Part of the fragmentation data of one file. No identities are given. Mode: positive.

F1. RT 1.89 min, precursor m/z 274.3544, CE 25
274.274,"100"

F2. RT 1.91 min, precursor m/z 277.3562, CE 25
221.117,"100"
235.169,"49"
57.071,"33"
161.096,"23"
203.107,"14"
165.055,"13"
157.049,"13"
159.117,"10"
179.107,"10"
175.112,"8"
183.117,"8"
235.133,"8"
159.080,"5"
201.127,"5"
135.080,"5"
95.086,"5"
259.169,"5"
137.060,"5"
177.091,"4"
133.065,"4"
71.050,"4"
85.029,"4"
219.138,"4"
165.091,"4"
193.122,"4"
217.159,"3"
173.132,"3"
119.086,"3"
147.080,"3"
109.102,"3"
123.081,"3"
131.086,"3"
99.045,"3"
123.117,"3"
71.086,"3"
149.060,"2"

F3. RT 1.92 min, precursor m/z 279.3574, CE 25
149.023,"100"
205.086,"10"
57.071,"9"
167.034,"2"
119.049,"1"

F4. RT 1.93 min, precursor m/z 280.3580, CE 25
149.023,"100"
150.027,"98"
57.071,"12"
206.089,"7"
58.074,"3"
167.034,"3"
168.037,"3"
119.049,"2"
205.086,"2"
101.060,"2"
87.045,"1"
263.237,"1"
245.138,"1"
95.086,"1"
69.034,"1"
81.071,"1"

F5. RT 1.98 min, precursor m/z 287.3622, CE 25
111.117,"100"
69.071,"42"
199.169,"14"
150.055,"5"
57.071,"3"
55.055,"3"
106.065,"3"
71.050,"2"
83.086,"2"
62.061,"2"
269.226,"2"
105.070,"2"
71.086,"2"
101.060,"2"
87.045,"2"
269.303,"1"
89.060,"1"
73.029,"1"
75.027,"1"
241.272,"1"
85.102,"1"
241.235,"1"
121.101,"1"

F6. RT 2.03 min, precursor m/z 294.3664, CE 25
221.117,"100"
203.106,"37"
161.096,"31"
277.180,"18"
57.071,"16"
165.055,"7"
175.112,"4"
179.107,"3"
238.143,"3"
157.049,"1"
149.023,"1"
89.060,"1"
150.027,"1"
235.169,"1"
171.138,"1"

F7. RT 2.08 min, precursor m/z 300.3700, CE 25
283.175,"100"
133.086,"39"
89.060,"34"
177.112,"18"
282.279,"4"
239.149,"3"
195.123,"3"
221.138,"1"
107.071,"1"

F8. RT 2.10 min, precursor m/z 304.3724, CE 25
111.117,"100"
199.169,"33"
69.071,"21"
91.055,"2"
71.050,"2"
212.237,"2"
55.055,"1"
113.060,"1"
287.221,"1"

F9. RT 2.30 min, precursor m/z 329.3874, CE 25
143.016,"100"
55.019,"63"
115.021,"25"
89.006,"25"
161.027,"5"
73.029,"4"
57.071,"3"
71.086,"2"
85.102,"1"
98.985,"1"

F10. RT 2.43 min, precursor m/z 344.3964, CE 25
327.201,"100"
89.060,"47"
133.086,"46"
177.112,"14"
221.138,"3"
283.175,"3"
239.149,"3"
88.076,"3"
87.045,"1"
145.101,"1"
283.262,"1"
107.071,"1"

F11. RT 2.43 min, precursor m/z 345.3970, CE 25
328.204,"100"
89.060,"40"
133.086,"22"
134.089,"14"
90.064,"13"
178.115,"6"
177.112,"5"
88.076,"3"
105.001,"3"
327.201,"3"
59.061,"2"
89.006,"2"
107.071,"2"
57.071,"2"
104.993,"2"
284.178,"2"
240.152,"2"
262.981,"2"
284.266,"1"
71.086,"1"
283.263,"1"
222.141,"1"
107.016,"1"
87.045,"1"

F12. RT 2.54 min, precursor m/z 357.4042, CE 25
119.049,"100"
237.112,"21"
91.058,"14"
89.060,"8"
340.209,"7"
265.252,"7"
221.117,"5"
133.086,"5"
339.289,"5"
115.039,"4"
247.242,"4"
101.060,"3"
121.101,"3"
287.006,"3"
57.071,"3"
228.123,"3"
250.188,"3"
135.117,"3"
95.086,"3"
59.061,"3"
87.045,"3"
71.086,"3"
109.102,"3"
97.102,"3"
69.071,"3"
93.055,"3"
229.235,"2"
81.071,"2"
83.086,"2"
83.050,"2"
177.112,"2"
67.055,"2"
133.050,"2"
340.710,"2"
305.017,"2"
105.070,"2"

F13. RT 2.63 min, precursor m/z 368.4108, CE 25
89.060,"100"
60.082,"78"
133.086,"72"
87.045,"62"
309.278,"54"
101.060,"44"
57.071,"41"
113.060,"37"
360.206,"33"
71.086,"33"
69.034,"33"
111.044,"32"
351.201,"31"
157.122,"27"
99.045,"27"

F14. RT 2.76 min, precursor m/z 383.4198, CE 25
327.078,"100"
57.071,"14"
253.070,"13"
341.236,"11"
181.049,"8"
301.211,"7"
163.075,"6"
109.102,"5"
209.081,"5"
233.036,"5"
359.246,"5"
309.133,"5"
89.060,"4"
59.061,"4"
207.065,"4"
235.060,"4"
119.049,"3"
271.081,"3"
107.071,"3"
95.086,"2"
104.993,"2"
71.086,"2"
87.045,"2"
81.071,"2"
251.046,"2"
365.320,"2"
67.055,"2"
161.060,"2"
197.027,"2"
323.225,"2"
123.117,"2"
133.086,"2"
135.080,"2"
153.070,"2"
181.086,"2"
131.070,"2"

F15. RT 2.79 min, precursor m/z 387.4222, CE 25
105.070,"100"
119.049,"8"
121.065,"7"
69.034,"2"
85.029,"2"
93.070,"2"
331.130,"1"
175.015,"1"
83.050,"1"

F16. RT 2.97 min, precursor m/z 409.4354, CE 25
89.060,"100"
57.071,"71"
87.045,"70"
133.086,"61"
71.086,"51"

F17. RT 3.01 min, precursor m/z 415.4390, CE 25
119.086,"100"
135.080,"5"
89.060,"2"
107.086,"2"
133.065,"2"
133.086,"1"
91.055,"1"
281.138,"1"

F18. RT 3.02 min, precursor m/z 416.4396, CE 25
119.086,"100"
120.089,"58"
135.080,"6"
89.060,"5"
136.084,"4"
133.086,"2"
319.284,"2"
107.086,"2"
133.065,"1"
69.034,"1"
91.055,"1"

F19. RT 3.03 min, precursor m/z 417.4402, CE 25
119.086,"100"
120.089,"64"
121.092,"16"
361.192,"8"
89.060,"6"
135.080,"5"
305.130,"5"
136.084,"3"
249.067,"3"
133.086,"3"
59.061,"3"
57.071,"3"
320.287,"2"
311.294,"2"
107.086,"2"
399.325,"2"
149.023,"2"
91.058,"2"
133.065,"2"
69.034,"2"
71.086,"1"
87.045,"1"
99.044,"1"
95.086,"1"
105.070,"1"
346.972,"1"
69.071,"1"
90.064,"1"
151.096,"1"
134.089,"1"
241.086,"1"
83.086,"1"
91.055,"1"
85.102,"1"
269.081,"1"
81.071,"1"

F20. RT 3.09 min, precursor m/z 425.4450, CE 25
322.310,"100"
71.086,"33"
89.060,"32"

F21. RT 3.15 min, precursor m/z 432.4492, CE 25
119.086,"100"
133.086,"34"
135.080,"34"
89.060,"32"
415.211,"27"
415.253,"23"
177.112,"14"
281.138,"6"
147.065,"5"
129.055,"4"
69.034,"3"
221.138,"2"
87.045,"2"
111.044,"2"
309.278,"2"
371.227,"1"
327.201,"1"
133.065,"1"
131.070,"1"

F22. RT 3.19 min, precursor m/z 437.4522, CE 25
89.060,"100"
303.120,"75"
325.091,"73"
57.071,"70"
357.240,"66"
187.075,"65"
233.081,"64"

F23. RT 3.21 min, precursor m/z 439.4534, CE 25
327.078,"100"
383.140,"77"
181.049,"35"
253.070,"32"
57.071,"25"
207.065,"22"
163.075,"21"
209.081,"20"
309.133,"18"
235.060,"14"
161.060,"13"
225.075,"13"
179.070,"10"
181.086,"7"
271.081,"6"
153.055,"6"
135.080,"5"
263.128,"4"
133.065,"4"
383.206,"4"
89.060,"3"
189.054,"3"
199.060,"3"
191.070,"2"
87.045,"2"
109.065,"2"
281.138,"2"
151.075,"2"
133.086,"2"
105.070,"2"
235.133,"2"
91.055,"2"
411.274,"1"
422.355,"1"
95.086,"1"
55.019,"1"

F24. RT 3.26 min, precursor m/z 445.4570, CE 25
59.061,"100"
359.028,"15"
91.058,"13"
429.088,"7"
167.055,"6"
99.044,"2"
225.043,"2"
342.997,"2"
73.047,"1"
89.060,"1"

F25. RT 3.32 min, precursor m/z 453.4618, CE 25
453.167,"100"
453.209,"8"

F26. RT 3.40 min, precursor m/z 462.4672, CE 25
359.028,"100"
445.120,"88"
91.058,"59"
167.055,"32"
429.088,"32"
342.997,"10"
225.043,"9"
73.047,"7"
87.045,"6"
149.045,"5"
341.017,"5"
89.060,"5"
76.076,"4"
447.099,"4"
133.086,"3"
324.986,"3"
223.063,"3"
447.347,"2"
93.037,"1"
109.068,"1"
131.070,"1"
227.022,"1"
215.128,"1"

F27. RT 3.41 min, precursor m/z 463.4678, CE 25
446.120,"100"
91.058,"53"
360.028,"52"
430.089,"23"
359.028,"23"
167.055,"21"
168.055,"7"
92.057,"6"
225.043,"6"
343.996,"5"
89.060,"5"
73.047,"4"
92.061,"4"
87.045,"4"
199.133,"3"
149.045,"3"
168.059,"3"
226.042,"3"
93.011,"3"
448.099,"3"
57.071,"3"
76.076,"2"
342.016,"2"
133.086,"2"
447.346,"2"
223.064,"2"
445.367,"2"
109.102,"2"
95.086,"2"
325.985,"2"
342.996,"2"
429.089,"2"
299.061,"2"
177.091,"2"
81.071,"2"
93.037,"2"

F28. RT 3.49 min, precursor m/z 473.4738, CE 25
59.061,"100"
161.096,"26"
203.106,"12"
361.192,"8"
456.252,"4"
417.255,"3"
305.130,"3"
89.060,"3"
133.086,"2"
249.067,"2"
87.045,"1"

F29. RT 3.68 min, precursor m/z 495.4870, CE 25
327.078,"100"
439.203,"67"
383.140,"57"
57.071,"29"
91.055,"2"
184.073,"2"
89.060,"2"
251.047,"2"
105.034,"2"
104.107,"1"
284.266,"1"
71.086,"1"
95.086,"1"
133.086,"1"
109.101,"1"
81.070,"1"

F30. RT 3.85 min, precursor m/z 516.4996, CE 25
143.016,"100"
144.019,"25"
55.019,"22"
89.006,"18"
115.021,"17"
330.217,"12"
329.214,"8"
161.027,"7"
116.025,"3"
73.029,"3"
56.022,"2"
348.228,"2"
90.009,"2"
162.030,"2"
347.224,"1"
57.071,"1"
71.086,"1"
179.037,"1"

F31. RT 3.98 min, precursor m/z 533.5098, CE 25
516.416,"100"
143.016,"57"
144.019,"14"
330.217,"10"
55.019,"10"
329.214,"7"
89.006,"7"
115.021,"7"
161.027,"5"
348.228,"2"
116.025,"1"
347.225,"1"
162.030,"1"
515.413,"1"
73.029,"1"
56.022,"1"

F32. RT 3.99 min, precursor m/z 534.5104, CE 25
517.419,"100"
55.019,"82"
145.012,"54"
143.016,"49"
89.006,"22"
144.019,"22"
91.002,"21"
117.017,"15"
115.021,"14"
331.211,"11"
56.022,"9"
73.029,"8"
330.217,"7"
331.221,"6"
116.025,"5"
57.071,"5"
90.009,"4"
163.022,"4"
71.086,"3"
329.214,"3"
516.416,"3"
161.027,"3"
349.221,"3"
57.023,"2"
348.228,"2"
85.102,"2"
162.030,"2"
349.232,"1"
90.005,"1"

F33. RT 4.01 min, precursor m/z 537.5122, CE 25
537.394,"100"
537.167,"1"

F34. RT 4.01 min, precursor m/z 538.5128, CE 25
283.263,"100"
301.058,"68"
299.061,"66"
264.268,"53"

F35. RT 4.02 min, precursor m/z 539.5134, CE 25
89.060,"100"
284.266,"72"
395.254,"66"
283.263,"63"
321.181,"60"
301.058,"57"
215.070,"56"
289.143,"50"
87.045,"50"
465.283,"49"
133.086,"47"
300.061,"44"
391.211,"42"
317.138,"39"
299.062,"36"
167.055,"36"
184.073,"34"
187.075,"33"
91.058,"31"
233.081,"30"
57.071,"29"
302.058,"29"

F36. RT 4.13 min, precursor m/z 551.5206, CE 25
495.265,"100"
327.078,"60"
439.203,"59"
383.140,"54"
57.071,"20"
251.046,"2"
89.060,"2"
71.086,"2"
95.086,"2"
147.117,"1"
105.070,"1"
81.071,"1"
109.101,"1"

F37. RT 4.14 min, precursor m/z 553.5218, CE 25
497.272,"100"
313.180,"84"
441.210,"31"
496.269,"28"
440.207,"18"
89.060,"12"
133.086,"12"
265.272,"11"
309.278,"9"
264.269,"5"
384.143,"5"
385.146,"4"
263.198,"3"
59.061,"3"
71.086,"3"
184.073,"3"
473.324,"3"
283.282,"3"
95.086,"3"
221.221,"3"
177.112,"3"
259.054,"3"
150.846,"2"
265.875,"2"
546.210,"2"
227.127,"2"
97.102,"2"
157.963,"2"
213.239,"2"
69.898,"2"
77.060,"2"
54.939,"2"

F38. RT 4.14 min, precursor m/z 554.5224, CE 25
89.060,"100"

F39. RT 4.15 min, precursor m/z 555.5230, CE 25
555.530,"100"
89.060,"78"
133.086,"47"
57.071,"45"

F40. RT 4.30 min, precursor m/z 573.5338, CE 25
59.061,"100"

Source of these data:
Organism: Mus musculus
Mass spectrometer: Thermo Q Exactive Plus Orbitrap
Sample: treatment: 500 nm polystyrene microplastic; dose: 100 mg/kg body weight weekly; time: 12 weeks; material: liver; condition: 500 nm; chromatography: None (Direct infusion)
Dataset: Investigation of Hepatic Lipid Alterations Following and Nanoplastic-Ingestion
